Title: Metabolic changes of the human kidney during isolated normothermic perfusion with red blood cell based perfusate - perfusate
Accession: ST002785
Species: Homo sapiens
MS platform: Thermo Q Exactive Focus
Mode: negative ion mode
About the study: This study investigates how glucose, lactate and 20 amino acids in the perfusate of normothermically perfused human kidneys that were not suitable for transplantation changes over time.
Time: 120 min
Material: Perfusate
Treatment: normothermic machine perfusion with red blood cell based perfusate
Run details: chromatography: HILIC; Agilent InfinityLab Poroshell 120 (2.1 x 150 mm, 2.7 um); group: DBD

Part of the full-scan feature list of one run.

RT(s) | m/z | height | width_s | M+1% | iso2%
762 | 204.970 | 2.0e6 | 29 | - | -
762 | 141.060 | 7.4e5 | 2 | - | -
765 | 218.920 | 4.1e5 | 37 | - | -
766 | 144.975 | 4.6e5 | 45 | - | -
766 | 146.966 | 8.8e5 | 31 | - | -
767 | 162.960 | 5.8e5 | 21 | - | -
767 | 302.902 | 3.7e5 | 31 | - | -
767 | 258.913 | 1.3e6 | 32 | - | -
767 | 176.983 | 9.8e5 | 38 | - | -
767 | 236.931 | 7.8e5 | 37 | - | -
770 | 141.063 | 3.7e5 | 3 | - | -
771 | 78.958 | 3.7e5 | 14 | - | -
773 | 141.061 | 3.8e5 | 2 | - | -
773 | 78.959 | 3.7e5 | 13 | - | -
773 | 140.973 | 3.2e5 | 2 | - | -
774 | 100.985 | 1.1e6 | 49 | - | -
774 | 146.045 | 7.7e5 | 23 | - | -
775 | 140.971 | 3.0e5 | 2 | - | -
775 | 141.062 | 3.2e5 | 11 | - | -
777 | 175.060 | 8.7e5 | 14 | 8 | -
778 | 121.029 | 4.3e5 | 27 | - | -
778 | 357.103 | 5.6e5 | 11 | 15 | -
778 | 147.030 | 3.2e5 | 17 | - | -
778 | 289.104 | 3.1e5 | 5 | 13 | -
778 | 165.019 | 2.2e6 | 32 | - | -
780 | 288.072 | 1.9e6 | 10 | 11 | -
780 | 291.083 | 8.1e5 | 10 | 12 | -
780 | 78.958 | 3.4e5 | 5 | - | -
781 | 78.958 | 3.3e5 | 3 | - | -
782 | 191.019 | 4.3e6 | 28 | - | -
782 | 175.018 | 3.0e5 | 17 | - | -
783 | 78.958 | 3.1e5 | 6 | - | -
786 | 192.023 | 3.2e5 | 27 | - | -
786 | 78.959 | 3.0e5 | 6 | - | -
788 | 78.958 | 3.0e5 | 3 | - | -
793 | 121.031 | 4.9e5 | 98 | 4 | -
795 | 78.958 | 2.9e5 | 5 | - | -
795 | 115.007 | 2.9e5 | 24 | - | -
797 | 121.031 | 4.6e5 | 3 | - | -
801 | 462.042 | 8.6e5 | 208 | - | -
806 | 350.920 | 8.3e6 | 166 | - | -
820 | 526.884 | 2.9e5 | 160 | 6 | -
840 | 96.969 | 3.4e5 | 350 | - | -
916 | 392.876 | 3.9e5 | 270 | - | -
956 | 173.104 | 5.2e5 | 23 | - | -
957 | 131.082 | 4.5e5 | 23 | - | -
960 | 184.136 | 1.3e6 | 23 | - | -
977 | 145.098 | 1.8e6 | 29 | - | -
1028 | 120.038 | 9.4e5 | 501 | - | -
1047 | 121.031 | 7.1e5 | 445 | - | -
1062 | 173.009 | 8.2e5 | 389 | - | -
1089 | 119.035 | 2.0e7 | 802 | - | -
1108 | 156.998 | 3.1e5 | 514 | - | -
1108 | 274.882 | 3.5e6 | 349 | - | -
1108 | 227.005 | 1.1e6 | 359 | 2 | -
1108 | 275.881 | 3.6e5 | 345 | - | -
1120 | 352.858 | 3.5e5 | 52 | - | -
1124 | 252.934 | 2.2e6 | 69 | - | -
1125 | 330.911 | 8.0e5 | 57 | - | -
1127 | 155.001 | 8.3e6 | 611 | - | -
1127 | 312.900 | 4.1e5 | 57 | - | -
1128 | 234.923 | 2.5e6 | 66 | - | -
1128 | 166.983 | 2.2e6 | 427 | - | -
1130 | 112.985 | 5.9e5 | 568 | - | -
1134 | 343.994 | 3.7e5 | 59 | - | -
1137 | 347.102 | 1.3e6 | 452 | - | -
1139 | 156.001 | 4.2e5 | 571 | - | -
1151 | 315.041 | 5.4e5 | 60 | - | -
1152 | 284.919 | 3.6e5 | 77 | - | -
1153 | 196.903 | 4.9e5 | 116 | - | -
1158 | 194.906 | 1.1e7 | 167 | - | -
1158 | 288.073 | 2.4e6 | 65 | - | -
1158 | 195.905 | 1.8e6 | 162 | - | -
1158 | 272.883 | 1.0e6 | 154 | - | -
1158 | 192.911 | 5.3e5 | 160 | - | -
1158 | 291.083 | 3.9e5 | 56 | - | -
1172 | 166.054 | 3.3e6 | 520 | - | -
1197 | 247.990 | 3.5e5 | 80 | - | -
1202 | 286.078 | 7.5e6 | 260 | - | -
1207 | 235.953 | 1.0e6 | 117 | - | -
1214 | 172.958 | 1.0e6 | 222 | - | -
1221 | 287.081 | 6.5e5 | 168 | - | -
1236 | 94.980 | 4.5e6 | 490 | - | -
1263 | 115.007 | 7.5e5 | 89 | - | -
1322 | 116.928 | 2.7e6 | 252 | - | -
1342 | 117.929 | 3.4e5 | 243 | - | -
1351 | 213.078 | 5.5e5 | 233 | - | -
1358 | 134.894 | 1.3e6 | 111 | - | -
1358 | 138.013 | 4.4e5 | 180 | - | -
1358 | 135.971 | 4.3e5 | 188 | - | -
1359 | 158.072 | 6.8e5 | 177 | - | -
1363 | 109.040 | 3.6e5 | 162 | - | -
1365 | 186.103 | 1.7e6 | 190 | - | -
1365 | 200.119 | 5.4e5 | 183 | - | -
1365 | 212.075 | 5.1e6 | 244 | - | -
1365 | 147.092 | 9.0e5 | 155 | 9 | -
1365 | 163.087 | 4.3e5 | 135 | - | -
1366 | 73.029 | 8.4e5 | 682 | - | -
1371 | 117.004 | 4.3e5 | 137 | - | -
1373 | 255.233 | 2.7e6 | 155 | 17 | 1
1373 | 115.007 | 1.2e6 | 117 | - | -
1373 | 216.853 | 4.6e5 | 100 | - | -
1373 | 136.891 | 3.3e5 | 105 | - | -
1373 | 283.264 | 1.3e6 | 135 | - | -
1375 | 149.108 | 3.2e5 | 110 | 10 | -
1377 | 82.030 | 2.5e6 | 196 | 5 | -
1377 | 133.077 | 3.8e5 | 151 | 8 | -
1379 | 149.072 | 4.0e5 | 138 | - | -
1380 | 182.093 | 7.8e5 | 116 | - | -
1404 | 172.958 | 5.3e5 | 18 | - | -
1405 | 216.853 | 1.1e6 | 11 | - | -
1406 | 117.928 | 5.8e5 | 11 | - | -
1412 | 121.029 | 4.6e5 | 3 | 7 | -
1412 | 213.055 | 3.5e5 | 3 | 12 | 13
1413 | 116.928 | 5.1e6 | 11 | - | -
1413 | 134.894 | 1.6e6 | 10 | - | -
1413 | 146.966 | 7.3e5 | 3 | - | -
1413 | 349.073 | 6.1e5 | 4 | 8 | 6
1413 | 136.891 | 4.4e5 | 10 | - | -
1413 | 185.060 | 3.8e5 | 2 | 11 | -
1413 | 161.913 | 1.3e6 | 3 | - | -
1413 | 248.973 | 1.1e6 | 3 | 1 | -
1442 | 243.899 | 3.3e5 | 2 | - | -
